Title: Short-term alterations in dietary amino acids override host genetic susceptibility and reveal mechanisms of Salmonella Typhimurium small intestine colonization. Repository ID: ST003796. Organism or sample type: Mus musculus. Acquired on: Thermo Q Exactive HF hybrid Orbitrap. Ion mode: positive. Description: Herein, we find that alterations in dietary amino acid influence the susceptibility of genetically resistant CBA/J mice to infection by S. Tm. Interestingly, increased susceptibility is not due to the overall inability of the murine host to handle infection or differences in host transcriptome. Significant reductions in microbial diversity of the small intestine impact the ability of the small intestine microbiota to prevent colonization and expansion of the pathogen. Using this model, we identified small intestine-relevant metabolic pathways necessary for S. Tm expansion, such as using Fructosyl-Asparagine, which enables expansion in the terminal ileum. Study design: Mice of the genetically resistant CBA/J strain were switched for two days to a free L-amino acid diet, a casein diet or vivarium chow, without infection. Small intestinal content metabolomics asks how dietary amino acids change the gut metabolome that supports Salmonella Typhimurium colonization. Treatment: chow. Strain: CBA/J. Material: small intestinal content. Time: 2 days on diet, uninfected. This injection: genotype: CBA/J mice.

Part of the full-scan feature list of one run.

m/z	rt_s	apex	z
536.334	194	2.2e6	-
229.118	194	1.9e6	-
439.242	194	1.4e6	-
1032.092	194	1.3e6	-
533.377	194	5.1e5	-
559.341	194	9.5e5	-
159.117	194	6.3e5	-
74.096	194	1.5e6	-
154.098	194	2.5e6	-
516.317	194	6.7e5	-
760.477	195	1.5e6	1
548.344	195	6.7e5	-
530.315	195	6.2e5	-
496.272	195	7.4e5	-
533.370	195	4.6e5	-
534.352	196	5.5e5	-
139.050	196	4.8e5	-
74.096	197	1.8e6	-
546.331	197	4.8e5	-
246.189	198	2.5e6	1
300.155	198	1.3e6	1
415.291	198	4.7e5	-
547.341	198	1.7e6	-
514.360	198	6.0e5	-
360.213	198	4.6e5	-
104.107	198	9.8e5	1
115.063	198	1.8e6	-
435.260	199	5.4e5	1
313.154	199	4.7e5	-
297.123	199	1.8e6	1
127.039	199	4.7e5	-
546.193	200	2.1e6	-
434.137	200	1.3e6	-
358.245	200	1.9e6	1
547.196	201	5.9e5	-
94.065	201	2.0e6	-
627.342	201	4.6e5	1
434.170	202	1.9e6	1
449.108	202	6.1e5	1
74.096	202	3.6e6	-
94.065	202	3.3e6	-
321.111	203	1.7e6	1
156.113	203	5.5e5	-
228.122	203	2.7e6	-
113.758	204	1.3e6	-
743.419	204	1.0e6	-
114.377	204	6.4e5	-
114.375	204	1.3e6	-
113.757	204	7.4e5	-
136.048	204	6.3e5	-
86.072	204	4.8e5	-
116.070	205	1.8e6	-
512.267	205	8.9e5	-
631.365	205	5.8e5	-
352.165	206	5.0e5	-
742.416	207	2.7e6	-
227.118	207	7.8e5	-
767.457	207	7.7e5	-
227.132	208	4.7e5	-
462.233	208	1.5e6	-
265.143	208	6.4e5	-
562.167	208	5.6e5	1
102.128	208	6.2e5	-
74.096	209	3.1e6	-
491.297	209	1.5e6	1
533.301	210	4.9e5	-
212.103	210	4.7e5	-
166.072	210	2.3e6	-
102.128	210	5.6e5	-
210.112	210	6.5e5	-
378.238	211	3.3e6	1
174.149	211	3.3e6	1
493.302	211	6.5e5	-
273.076	211	5.8e5	-
443.297	211	7.4e5	1
387.201	211	4.9e5	-
466.134	212	3.6e6	1
342.239	212	2.1e6	-
265.155	212	1.5e6	1
449.276	212	6.8e5	-
374.149	212	6.6e5	1
606.275	212	5.0e5	1
594.257	212	8.6e5	-
174.149	212	3.0e6	-
445.113	212	1.5e6	-
200.103	212	6.8e5	-
376.223	213	8.7e5	1
776.382	213	4.8e5	-
593.254	213	2.7e6	-
261.090	213	3.1e6	1
207.138	213	5.8e5	-
516.317	214	4.9e5	-
312.130	214	1.2e6	-
845.530	215	5.9e5	-
415.291	216	9.3e5	1
533.409	217	4.6e5	-
533.349	217	3.5e6	-
516.320	217	5.8e5	-
533.237	217	5.1e5	-
516.322	218	5.8e5	-
534.309	218	1.3e6	-
534.361	219	6.0e5	-
534.352	219	1.4e6	-
126.022	219	1.4e6	-
279.170	219	1.3e6	-
307.096	219	6.0e5	-
516.276	219	5.7e5	-
533.384	219	4.8e5	-
114.066	220	2.6e6	-
143.086	221	9.9e5	-
533.370	221	9.6e5	-
141.070	221	7.5e5	-
119.085	221	7.5e5	-
129.070	221	7.4e5	-
114.620	221	6.0e5	-
533.288	222	1.4e6	-
519.298	222	1.4e6	-
208.064	222	8.1e5	-
536.472	222	7.3e5	-
115.054	222	6.2e5	-
500.284	222	2.4e6	-
130.098	223	2.0e6	-
537.327	223	1.8e6	-
227.143	223	1.3e6	-
157.101	223	1.1e6	-
133.581	223	8.2e5	-
1032.091	223	1.5e6	-
533.363	223	1.5e6	-
183.117	223	1.4e6	-
142.078	223	8.1e5	-
1040.605	224	3.8e6	-
175.148	224	5.8e5	-
533.558	224	4.9e5	-
500.295	224	2.5e6	1
337.252	224	1.5e6	-
159.117	224	7.4e5	-
110.060	224	4.7e5	-
130.098	224	3.2e6	-
126.022	224	1.6e6	-
213.164	224	5.3e5	-
112.087	224	4.6e5	-
104.107	225	1.1e6	-
91.055	225	1.1e6	-
516.320	225	9.3e5	-
131.086	225	6.9e5	-
533.551	226	5.5e5	-
156.093	226	4.7e5	-
1033.092	226	7.5e5	-
617.366	226	6.1e5	-
507.113	226	4.6e5	-
1049.118	227	2.3e6	-
1041.606	227	1.6e6	-
133.580	227	1.4e6	-
530.206	227	7.9e5	-
225.164	227	4.9e5	-
209.132	227	2.8e6	-
199.148	227	9.5e5	-
515.316	227	9.3e5	-
169.101	227	8.4e5	-
319.242	227	7.3e5	-
133.101	227	4.7e5	-
145.101	227	8.9e5	-
159.117	227	7.8e5	-
129.073	227	6.7e5	-
114.619	227	2.1e6	-
114.730	227	1.2e6	-
116.511	227	7.2e5	-
179.086	227	6.0e5	-
185.133	228	9.1e5	-
105.070	228	9.0e5	-
211.148	228	7.7e5	-
128.062	228	9.4e5	-
171.117	228	8.2e5	-
194.109	228	4.6e5	-
530.220	228	1.5e6	-
143.086	228	1.0e6	-
210.136	228	6.4e5	-
533.100	228	5.5e5	-
531.214	228	4.8e5	-
536.458	228	1.4e6	-
559.341	228	1.2e6	-
464.263	228	1.0e6	-
155.086	228	9.3e5	-
197.133	228	6.6e5	-
537.470	228	4.8e5	-
533.356	229	2.2e6	1
534.353	229	1.4e6	-
1035.594	229	1.3e6	-
533.384	229	6.9e5	-
516.322	229	6.0e5	-
533.274	229	7.8e5	-
1042.607	229	5.0e5	-
1040.103	229	3.3e6	1
533.295	229	2.3e6	-
208.064	229	6.6e5	-
533.415	229	5.9e5	-
181.101	229	5.6e5	-
501.288	230	8.0e5	-
141.070	230	7.2e5	-
533.094	230	5.8e5	-
